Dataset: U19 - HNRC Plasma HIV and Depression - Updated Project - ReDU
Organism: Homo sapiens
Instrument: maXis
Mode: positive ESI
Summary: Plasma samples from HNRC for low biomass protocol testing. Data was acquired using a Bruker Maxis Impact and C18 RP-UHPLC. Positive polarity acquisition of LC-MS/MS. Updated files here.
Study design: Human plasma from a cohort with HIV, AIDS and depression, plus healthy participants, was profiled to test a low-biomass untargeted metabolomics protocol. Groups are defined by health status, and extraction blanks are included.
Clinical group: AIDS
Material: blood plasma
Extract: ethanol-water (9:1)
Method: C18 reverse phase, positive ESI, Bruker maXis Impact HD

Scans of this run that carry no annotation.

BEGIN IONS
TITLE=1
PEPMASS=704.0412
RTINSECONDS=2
84.0823 4
602.0191 3
603.0151 3
644.0093 100
645.0188 10
END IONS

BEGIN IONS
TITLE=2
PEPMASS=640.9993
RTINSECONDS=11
318.9991 6
331.9550 6
540.0015 6
562.0087 8
582.0128 8
602.0225 100
622.0277 12
END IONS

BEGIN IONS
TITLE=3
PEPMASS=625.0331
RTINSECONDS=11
393.9706 3
413.9780 2
455.9890 3
475.9933 3
477.9896 5
540.0064 13
558.0170 5
622.0289 100
623.0317 19
END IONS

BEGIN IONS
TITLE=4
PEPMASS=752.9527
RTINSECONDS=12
90.9768 15
158.9640 29
216.9231 30
220.9344 17
226.9508 58
278.8928 15
288.9212 100
350.8922 14
414.8683 14
424.8973 14
END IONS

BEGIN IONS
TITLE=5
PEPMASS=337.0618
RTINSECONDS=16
132.0026 54
146.0195 40
175.0458 17
178.0089 31
203.0779 27
204.0244 55
221.0202 30
233.0503 22
279.0569 70
337.0611 100
END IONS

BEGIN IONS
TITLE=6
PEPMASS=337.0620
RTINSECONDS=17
132.0033 56
146.0192 47
169.0351 16
178.0088 32
203.0765 33
204.0236 65
233.0514 29
261.0468 19
279.0570 64
337.0614 100
END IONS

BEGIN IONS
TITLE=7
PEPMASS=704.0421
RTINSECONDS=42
84.0823 5
602.0223 12
622.0259 4
644.0096 100
645.0146 10
646.0225 4
END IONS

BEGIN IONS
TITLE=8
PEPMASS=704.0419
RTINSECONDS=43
84.0793 5
602.0152 13
643.9325 6
644.0119 100
645.0154 12
END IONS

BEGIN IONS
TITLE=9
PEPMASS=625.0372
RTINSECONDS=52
393.9702 3
455.9875 2
475.9940 3
477.9893 5
540.0062 12
558.0180 4
622.0289 100
623.0318 20
END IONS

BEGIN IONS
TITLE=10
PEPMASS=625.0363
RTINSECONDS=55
393.9730 3
455.9882 2
475.9940 2
477.9897 4
540.0063 12
558.0168 4
622.0287 100
623.0316 19
END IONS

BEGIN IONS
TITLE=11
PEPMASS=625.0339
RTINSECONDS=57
393.9714 3
455.9879 3
475.9937 3
477.9904 5
540.0062 12
558.0170 4
622.0286 100
623.0317 19
END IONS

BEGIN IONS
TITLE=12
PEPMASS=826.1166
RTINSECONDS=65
188.0708 31
189.0741 4
205.0970 13
622.0293 100
623.0325 12
624.0295 2
END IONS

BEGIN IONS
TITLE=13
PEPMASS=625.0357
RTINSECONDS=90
393.9701 2
415.9726 2
455.9872 2
475.9943 2
477.9889 5
540.0064 12
558.0182 4
622.0288 100
623.0314 18
END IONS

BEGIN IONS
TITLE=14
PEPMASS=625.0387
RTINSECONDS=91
393.9696 3
455.9879 2
475.9945 3
477.9892 5
540.0057 12
558.0167 4
622.0289 100
623.0321 19
END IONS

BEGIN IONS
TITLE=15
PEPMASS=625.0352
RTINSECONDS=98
393.9716 3
455.9886 2
475.9945 2
477.9894 5
540.0064 12
558.0171 4
622.0287 100
623.0318 19
END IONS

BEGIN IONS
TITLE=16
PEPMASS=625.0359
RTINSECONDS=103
393.9710 2
455.9872 2
475.9939 3
477.9912 4
540.0057 12
558.0166 4
622.0291 100
623.0325 19
END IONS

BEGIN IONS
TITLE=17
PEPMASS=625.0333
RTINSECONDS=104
393.9710 3
455.9868 2
475.9931 3
477.9892 5
540.0063 12
558.0182 4
622.0286 100
623.0317 20
END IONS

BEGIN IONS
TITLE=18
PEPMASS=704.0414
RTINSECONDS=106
84.0825 4
602.0219 14
644.0098 100
645.0109 16
677.9811 6
685.9688 5
END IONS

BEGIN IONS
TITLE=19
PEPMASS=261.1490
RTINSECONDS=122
86.0977 11
110.0720 100
116.0715 11
136.0875 27
164.1157 12
166.0589 12
175.1166 15
181.1088 26
192.0757 21
209.1010 18
END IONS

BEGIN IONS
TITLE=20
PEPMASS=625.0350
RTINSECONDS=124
393.9712 2
455.9888 2
475.9937 2
477.9901 4
540.0062 12
558.0168 4
622.0291 100
623.0321 19
END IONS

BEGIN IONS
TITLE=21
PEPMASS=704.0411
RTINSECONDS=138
474.1787 5
602.0215 7
622.0443 5
644.0100 100
645.0102 22
646.0209 7
END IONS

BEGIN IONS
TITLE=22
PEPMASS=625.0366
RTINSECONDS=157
393.9700 2
455.9875 2
475.9946 2
477.9893 5
540.0066 12
558.0163 4
622.0288 100
623.0315 18
END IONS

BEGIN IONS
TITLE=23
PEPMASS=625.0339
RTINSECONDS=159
393.9717 3
455.9882 3
475.9948 3
477.9899 5
540.0058 13
558.0175 4
622.0286 100
623.0317 20
END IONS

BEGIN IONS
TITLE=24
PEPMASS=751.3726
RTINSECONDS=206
175.1223 12
261.0880 9
374.1764 5
621.3434 6
729.8681 6
729.9373 12
751.3722 100
END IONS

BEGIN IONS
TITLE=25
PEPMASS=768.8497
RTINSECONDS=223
159.0757 26
175.1196 26
187.0716 61
274.1041 40
445.2538 79
574.2948 56
645.3325 100
646.3350 27
758.4122 47
768.8483 27
END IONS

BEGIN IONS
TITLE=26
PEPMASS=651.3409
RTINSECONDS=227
136.0762 42
145.0622 13
165.0532 26
182.0806 54
239.1021 50
540.3016 24
540.8003 15
554.3013 100
554.7993 54
555.3029 21
END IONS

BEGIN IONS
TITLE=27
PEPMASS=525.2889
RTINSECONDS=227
70.0678 5
110.0720 4
136.0762 11
173.1288 4
175.1163 8
193.0975 5
470.2533 6
470.7597 4
509.2415 5
525.2883 100
END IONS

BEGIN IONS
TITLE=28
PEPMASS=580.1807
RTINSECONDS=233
165.0659 3
180.0402 6
208.0716 64
209.0769 7
404.1490 100
405.1514 28
406.1472 34
407.1508 5
580.1790 9
END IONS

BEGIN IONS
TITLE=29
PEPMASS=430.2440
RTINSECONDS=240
99.0422 6
102.0928 8
115.0380 17
123.1172 15
159.0643 42
176.0924 6
216.1227 100
217.1293 7
242.1410 7
430.2431 13
END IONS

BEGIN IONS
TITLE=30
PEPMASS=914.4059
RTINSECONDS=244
212.1030 100
343.1457 87
414.1594 36
456.2255 32
469.2041 33
545.2017 74
546.2064 31
658.2832 77
659.2914 30
812.8713 30
END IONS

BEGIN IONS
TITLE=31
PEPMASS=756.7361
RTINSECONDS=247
101.0722 18
173.1289 100
174.1349 17
201.1243 50
240.1357 16
258.1424 13
345.1756 15
434.1982 12
443.2831 11
511.2961 11
END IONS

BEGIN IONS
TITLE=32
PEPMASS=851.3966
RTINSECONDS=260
187.1450 48
212.1039 23
215.1392 63
344.1824 100
457.2670 39
471.1853 54
585.2609 49
585.7634 36
682.2745 27
813.3262 21
END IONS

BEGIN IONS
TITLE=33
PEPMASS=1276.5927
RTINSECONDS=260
215.1385 41
344.1828 100
345.1879 17
457.2646 25
471.1855 45
1047.9646 24
1048.4615 34
1169.5183 61
1170.5216 33
1276.5948 40
END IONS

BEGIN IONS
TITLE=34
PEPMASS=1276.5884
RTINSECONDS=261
187.1430 15
215.1387 48
344.1823 100
345.1859 22
457.2668 18
471.1841 29
1048.4513 19
1169.5254 44
1170.5195 46
1276.5868 40
END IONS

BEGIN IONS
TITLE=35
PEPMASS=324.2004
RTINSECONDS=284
86.0979 16
141.0626 3
144.1002 5
146.0944 4
167.0744 7
168.0804 100
169.0837 15
END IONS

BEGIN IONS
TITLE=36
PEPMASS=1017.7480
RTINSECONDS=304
187.0863 21
246.1249 55
274.1193 100
275.1223 19
277.1185 16
421.1866 25
550.2258 16
569.2298 51
570.2348 17
765.3502 45
END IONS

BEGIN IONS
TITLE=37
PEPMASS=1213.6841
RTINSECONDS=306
169.1332 7
381.2100 11
439.2520 7
492.2665 5
510.2363 5
623.3496 6
704.4297 5
819.4743 10
1213.6805 100
END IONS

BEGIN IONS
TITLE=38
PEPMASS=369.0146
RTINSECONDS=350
98.0060 100
138.0376 23
155.0268 85
169.0794 23
187.0916 34
195.0576 19
213.0719 26
250.1597 33
268.1688 17
284.1430 22
END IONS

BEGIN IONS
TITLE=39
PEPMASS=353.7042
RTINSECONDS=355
144.1006 19
145.1039 6
167.0735 9
168.0812 100
169.0864 31
171.1164 5
END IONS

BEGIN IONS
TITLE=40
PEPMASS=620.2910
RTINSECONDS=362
331.9540 11
393.9702 21
413.9768 12
415.9716 16
455.9885 19
475.9917 23
477.9886 34
540.0065 100
541.0092 12
558.0161 36
END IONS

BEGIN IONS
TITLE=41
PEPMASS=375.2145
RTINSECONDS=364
208.1431 25
209.1297 53
292.2029 78
293.1900 84
302.1880 100
303.1882 23
305.2961 72
332.3090 19
375.2109 33
END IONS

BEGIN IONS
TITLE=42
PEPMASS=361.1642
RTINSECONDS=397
98.0062 48
117.0700 5
120.0813 4
140.0530 100
141.0562 9
142.0493 4
171.0954 17
197.0742 35
250.1593 19
268.1496 8
END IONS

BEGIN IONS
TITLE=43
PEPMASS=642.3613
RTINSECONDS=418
140.0703 10
188.0937 38
294.0793 16
339.2897 100
340.2926 12
489.1497 9
540.3063 14
541.3216 9
558.3191 42
559.3285 11
END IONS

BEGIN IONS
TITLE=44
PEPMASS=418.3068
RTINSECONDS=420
90.0543 15
91.0539 4
114.0666 5
132.0762 100
134.0823 4
339.1638 8
418.3052 11
END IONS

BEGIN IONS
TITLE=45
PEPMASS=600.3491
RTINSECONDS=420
98.9848 5
155.0107 17
188.0947 4
247.2433 3
265.2542 7
335.0739 5
339.2903 100
340.2932 20
516.3063 5
517.3129 4
END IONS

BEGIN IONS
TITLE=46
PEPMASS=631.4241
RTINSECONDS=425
177.1098 3
178.1244 3
317.1783 31
319.2245 4
335.1895 100
336.1949 16
337.2020 4
341.2100 4
353.2012 67
354.2042 18
END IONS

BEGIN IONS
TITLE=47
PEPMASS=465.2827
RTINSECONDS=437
98.9860 5
155.0099 7
287.2361 8
292.2998 100
293.3054 15
310.3117 35
311.3144 9
341.1703 6
390.2801 6
465.2820 48
END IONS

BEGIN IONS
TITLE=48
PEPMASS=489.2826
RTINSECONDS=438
95.0850 4
176.9935 5
341.1790 14
342.1931 4
359.1926 5
360.1924 5
377.2058 5
401.1711 6
437.1828 4
489.2833 100
END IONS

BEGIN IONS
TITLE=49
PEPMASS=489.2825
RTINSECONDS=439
119.0862 4
143.0864 5
311.2416 4
331.2091 4
341.1819 20
359.1906 7
360.1933 6
473.3107 6
489.2816 100
END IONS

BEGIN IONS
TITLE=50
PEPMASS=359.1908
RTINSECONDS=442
105.0042 7
110.9762 10
146.9956 8
207.0301 8
209.0494 12
227.0616 12
341.1784 100
342.1826 37
343.1930 18
359.1895 71
END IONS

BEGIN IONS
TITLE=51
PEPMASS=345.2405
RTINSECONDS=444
91.0556 52
119.0842 44
131.0837 100
145.0981 73
173.0937 57
176.1445 57
179.1026 62
183.1158 69
303.2371 95
343.1953 65
END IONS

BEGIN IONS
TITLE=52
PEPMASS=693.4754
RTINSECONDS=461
178.1229 6
355.2018 5
693.4760 100
END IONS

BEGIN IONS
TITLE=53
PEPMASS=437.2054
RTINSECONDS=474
124.9375 4
136.9274 4
155.0089 11
173.1325 4
175.1544 5
435.2197 4
437.2043 100
END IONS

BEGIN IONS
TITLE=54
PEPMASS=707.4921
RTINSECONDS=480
707.3432 2
707.4924 100
END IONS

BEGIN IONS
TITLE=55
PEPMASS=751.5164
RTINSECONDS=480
425.2828 3
751.5194 100
END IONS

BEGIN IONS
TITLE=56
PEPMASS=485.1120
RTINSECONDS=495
82.9460 4
225.0421 5
485.1118 100
END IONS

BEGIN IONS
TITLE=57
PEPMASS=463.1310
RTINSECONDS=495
207.0320 17
223.0620 62
224.0633 16
225.0442 88
226.0422 16
281.0515 46
285.0090 12
299.0619 100
300.0638 31
301.0592 13
END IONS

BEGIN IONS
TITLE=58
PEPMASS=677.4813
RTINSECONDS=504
231.1435 11
331.2177 8
350.2582 38
350.7586 13
351.2278 19
353.2655 40
367.1887 5
368.2047 7
373.2097 6
677.4828 100
END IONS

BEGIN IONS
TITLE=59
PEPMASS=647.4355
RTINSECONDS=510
321.2487 3
343.1949 100
344.1996 18
345.1992 3
345.2347 6
349.1963 3
361.2065 45
362.2061 9
363.2119 4
END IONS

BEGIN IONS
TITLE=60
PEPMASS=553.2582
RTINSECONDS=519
80.9489 12
211.0968 5
285.1078 6
550.6305 27
551.6359 21
553.2565 100
END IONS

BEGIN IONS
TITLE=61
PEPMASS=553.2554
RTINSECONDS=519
123.0425 5
142.9443 4
237.1120 4
343.2173 4
419.1808 4
424.2917 4
550.6282 28
551.3448 4
551.6263 16
553.2551 100
END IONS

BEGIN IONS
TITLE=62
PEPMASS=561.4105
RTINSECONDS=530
281.1718 13
283.1222 7
337.2424 6
339.2483 8
399.2032 5
559.3304 5
559.3971 30
561.4141 100
END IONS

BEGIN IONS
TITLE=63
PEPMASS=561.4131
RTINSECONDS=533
123.0398 1
281.1707 2
301.2100 3
302.2128 3
337.2387 4
339.2536 2
558.3887 1
559.1326 5
559.3969 7
561.4131 100
END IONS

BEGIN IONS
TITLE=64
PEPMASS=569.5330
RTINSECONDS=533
80.9483 4
135.0833 4
237.1066 4
317.2520 22
513.2963 7
535.3372 21
536.3291 4
551.5153 7
552.5264 6
569.5339 100
END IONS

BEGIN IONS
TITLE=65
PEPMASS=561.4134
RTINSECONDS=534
281.1700 3
283.1866 3
337.2301 3
339.2507 3
559.1299 100
559.4004 5
561.4121 50
END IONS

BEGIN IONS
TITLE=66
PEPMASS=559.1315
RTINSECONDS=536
223.0641 4
225.0430 3
226.0432 2
227.0400 3
281.1752 5
301.0600 4
339.2488 2
357.0711 7
358.0667 3
559.1306 100
END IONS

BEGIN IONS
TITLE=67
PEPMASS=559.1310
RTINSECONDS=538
224.0641 4
225.0557 6
281.1747 7
299.0654 4
339.2567 6
357.0658 4
358.0735 4
381.2987 5
557.3906 6
559.1314 100
END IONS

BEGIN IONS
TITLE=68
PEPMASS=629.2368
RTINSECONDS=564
184.8910 5
242.8481 6
331.1015 100
332.1077 29
343.1025 49
344.1067 7
355.0583 3
END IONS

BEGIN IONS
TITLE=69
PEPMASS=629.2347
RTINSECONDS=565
313.0938 5
331.0597 5
331.1036 100
332.1057 20
343.1032 40
344.1024 13
627.4103 4
629.2357 4
END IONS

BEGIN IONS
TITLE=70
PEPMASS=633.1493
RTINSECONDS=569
223.0652 4
225.0431 3
287.0068 3
299.0613 3
355.0688 5
356.0649 5
357.0679 9
358.0693 5
373.0969 3
633.1504 100
END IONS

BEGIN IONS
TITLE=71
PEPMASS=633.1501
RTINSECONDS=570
223.0632 5
286.0092 3
287.0054 4
299.0636 4
301.0611 4
356.0697 3
357.0679 9
358.0703 3
361.0240 3
633.1494 100
END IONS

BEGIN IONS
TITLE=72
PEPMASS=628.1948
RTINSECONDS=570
223.0636 46
225.0448 24
281.0508 18
285.0097 35
299.0626 39
355.0705 100
356.0706 36
357.0686 24
359.0287 22
371.0995 15
END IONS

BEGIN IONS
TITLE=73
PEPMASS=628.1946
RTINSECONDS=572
223.0624 53
225.0454 23
281.0520 18
285.0095 46
299.0626 47
300.0635 19
355.0710 100
356.0710 34
357.0688 32
359.0293 18
END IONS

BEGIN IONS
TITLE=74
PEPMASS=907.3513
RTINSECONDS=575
342.7758 1
667.2186 1
786.3057 1
907.3495 100
END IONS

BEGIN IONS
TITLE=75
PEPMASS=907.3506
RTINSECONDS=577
515.1977 1
886.3688 1
907.3498 100
END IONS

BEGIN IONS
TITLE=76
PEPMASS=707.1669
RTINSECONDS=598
225.0437 3
285.0072 4
300.0619 4
355.0704 5
356.0718 4
357.0709 7
360.0311 4
361.0265 5
431.0893 4
707.1683 100
END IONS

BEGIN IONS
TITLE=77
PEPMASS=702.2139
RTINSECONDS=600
223.0638 39
285.0103 26
299.0621 40
341.0183 13
355.0703 100
356.0708 35
357.0665 15
359.0291 40
371.1011 16
429.0879 20
END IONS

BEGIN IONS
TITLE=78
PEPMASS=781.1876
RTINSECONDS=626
285.0108 6
299.0628 5
300.0631 4
301.0587 4
355.0689 11
356.0730 8
357.0695 12
358.0648 5
359.0274 5
781.1868 100
END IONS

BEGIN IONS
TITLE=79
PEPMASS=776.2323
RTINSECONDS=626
223.0641 31
281.0526 14
285.0119 19
299.0628 40
355.0701 100
356.0730 35
357.0681 19
359.0294 37
371.0999 30
429.0884 20
END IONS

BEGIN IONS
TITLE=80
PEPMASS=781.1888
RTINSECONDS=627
223.0624 7
299.0630 7
300.0645 6
301.0621 4
355.0708 11
356.0696 11
357.0670 14
359.0295 6
373.0976 5
781.1880 100
END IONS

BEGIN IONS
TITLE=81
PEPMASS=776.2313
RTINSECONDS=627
223.0635 31
225.0441 12
285.0095 23
299.0625 48
355.0702 100
356.0707 37
357.0700 26
359.0280 38
371.1013 33
429.0885 23
END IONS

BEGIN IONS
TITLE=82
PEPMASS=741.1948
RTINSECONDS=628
147.0658 21
149.0450 32
167.0556 32
239.0951 37
281.0512 38
299.0605 100
300.0633 23
355.0682 31
359.0290 56
415.0372 21
END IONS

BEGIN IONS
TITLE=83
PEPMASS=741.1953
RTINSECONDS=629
149.0455 38
164.9215 34
167.0533 37
221.0836 25
239.0972 26
281.0506 47
299.0624 100
355.0738 34
359.0285 59
415.0356 37
END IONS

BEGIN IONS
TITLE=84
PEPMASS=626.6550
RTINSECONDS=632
190.9021 6
289.9412 6
416.9774 7
476.9972 9
477.9873 6
541.0079 10
542.0099 15
623.0311 100
624.0331 98
625.0334 10
END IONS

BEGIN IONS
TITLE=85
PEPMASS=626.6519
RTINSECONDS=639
190.9038 5
477.9921 6
478.9897 5
540.0031 7
541.0112 11
542.0023 9
622.0323 8
623.0291 91
624.0339 100
625.0410 7
END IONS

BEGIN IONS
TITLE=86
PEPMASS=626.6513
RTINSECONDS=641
190.9023 6
223.0650 8
355.0754 7
476.9908 5
541.0112 14
542.0100 9
622.0377 6
623.0323 96
624.0328 100
625.0315 14
END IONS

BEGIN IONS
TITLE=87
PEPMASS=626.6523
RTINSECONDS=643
124.0860 6
190.8999 7
299.0609 7
355.0696 8
356.0745 5
540.9962 11
559.0151 6
623.0336 89
624.0349 100
625.0325 12
END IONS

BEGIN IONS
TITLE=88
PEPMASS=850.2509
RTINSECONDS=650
223.0645 25
285.0104 15
299.0641 31
355.0708 100
356.0700 36
357.0711 20
359.0292 30
371.1021 48
372.1014 13
429.0879 24
END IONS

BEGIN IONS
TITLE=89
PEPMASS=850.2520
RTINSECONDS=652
223.0642 21
285.0102 13
299.0624 32
355.0701 100
356.0713 34
357.0685 21
359.0294 29
371.1010 41
372.1013 15
429.0891 24
END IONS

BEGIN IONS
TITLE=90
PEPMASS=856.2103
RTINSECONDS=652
223.0636 15
299.0604 23
355.0687 41
356.0720 36
357.0672 46
358.0677 29
359.0268 16
373.1001 16
431.0887 15
856.2053 100
END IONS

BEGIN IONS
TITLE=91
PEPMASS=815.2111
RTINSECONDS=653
149.0458 23
225.0446 19
239.0941 34
281.0521 20
285.0112 25
299.0617 56
355.0712 100
356.0723 38
357.0677 23
359.0307 19
END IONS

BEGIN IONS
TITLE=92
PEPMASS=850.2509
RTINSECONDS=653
223.0638 22
285.0096 17
299.0627 34
355.0702 100
356.0715 32
357.0693 17
359.0289 34
371.1017 38
372.1011 13
429.0887 19
END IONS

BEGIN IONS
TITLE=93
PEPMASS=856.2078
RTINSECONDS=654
299.0633 22
300.0656 14
301.0615 13
355.0698 36
356.0723 44
357.0678 53
358.0718 17
361.0273 16
373.0977 13
856.2062 100
END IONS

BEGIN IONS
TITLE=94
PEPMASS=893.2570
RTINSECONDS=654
167.0551 11
223.0627 13
281.0525 13
299.0610 39
355.0716 100
356.0703 25
357.0704 21
359.0300 25
371.1035 28
429.0937 23
END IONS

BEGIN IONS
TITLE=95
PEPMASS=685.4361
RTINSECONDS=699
123.0429 1
685.4359 100
END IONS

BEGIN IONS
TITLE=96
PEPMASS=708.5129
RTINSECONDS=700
439.2030 23
495.2666 76
496.2668 32
551.3304 94
552.3320 44
607.3884 100
608.3928 49
663.4523 87
664.4556 47
665.4537 15
END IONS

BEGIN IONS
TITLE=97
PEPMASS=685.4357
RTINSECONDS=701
685.4355 100
END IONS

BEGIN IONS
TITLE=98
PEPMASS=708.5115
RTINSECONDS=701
439.2047 12
495.2668 86
496.2675 22
551.3286 89
552.3314 39
607.3887 100
608.3934 36
663.4559 69
664.4584 39
665.4591 10
END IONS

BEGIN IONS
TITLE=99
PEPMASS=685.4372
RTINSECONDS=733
123.0422 4
156.9864 6
162.0526 4
205.0475 9
216.9226 12
226.9505 9
237.1113 5
312.1483 4
321.1323 4
685.4354 100
END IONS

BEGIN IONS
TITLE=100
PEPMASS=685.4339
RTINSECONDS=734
106.9667 4
158.9630 7
162.9995 4
216.9183 4
226.9496 4
296.8640 5
685.4338 100
END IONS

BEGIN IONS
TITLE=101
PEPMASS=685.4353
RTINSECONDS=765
156.9883 5
158.9639 23
175.0326 10
205.0413 5
216.9211 7
226.9514 15
237.1153 4
283.1132 6
283.9813 5
685.4350 100
END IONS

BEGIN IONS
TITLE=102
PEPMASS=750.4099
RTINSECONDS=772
90.9769 3
132.9867 4
174.9989 3
216.9215 7
226.9509 11
709.3809 100
710.3842 41
711.3790 43
712.3845 21
713.3962 3
END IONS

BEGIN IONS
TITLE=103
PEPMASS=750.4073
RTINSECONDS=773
64.9799 3
158.9676 4
175.0323 4
216.9211 3
218.9274 2
226.9518 7
709.3815 100
710.3820 52
711.3807 53
712.3830 20
END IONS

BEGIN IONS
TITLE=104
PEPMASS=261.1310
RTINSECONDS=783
121.0675 5
161.0995 6
164.1072 5
179.1069 4
189.0889 6
191.0274 4
245.1534 5
261.1304 100
END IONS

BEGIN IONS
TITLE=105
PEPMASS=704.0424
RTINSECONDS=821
84.0815 9
602.0184 10
622.0197 8
643.9474 5
644.0133 100
645.0117 14
646.0299 5
END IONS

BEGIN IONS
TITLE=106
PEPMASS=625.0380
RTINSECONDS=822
393.9711 3
455.9872 2
475.9937 3
477.9900 5
540.0062 12
558.0170 4
622.0290 100
623.0319 20
END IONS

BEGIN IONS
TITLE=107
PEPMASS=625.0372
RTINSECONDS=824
393.9713 3
413.9777 2
455.9876 2
475.9941 3
477.9906 5
540.0062 13
558.0160 4
622.0290 100
623.0319 18
END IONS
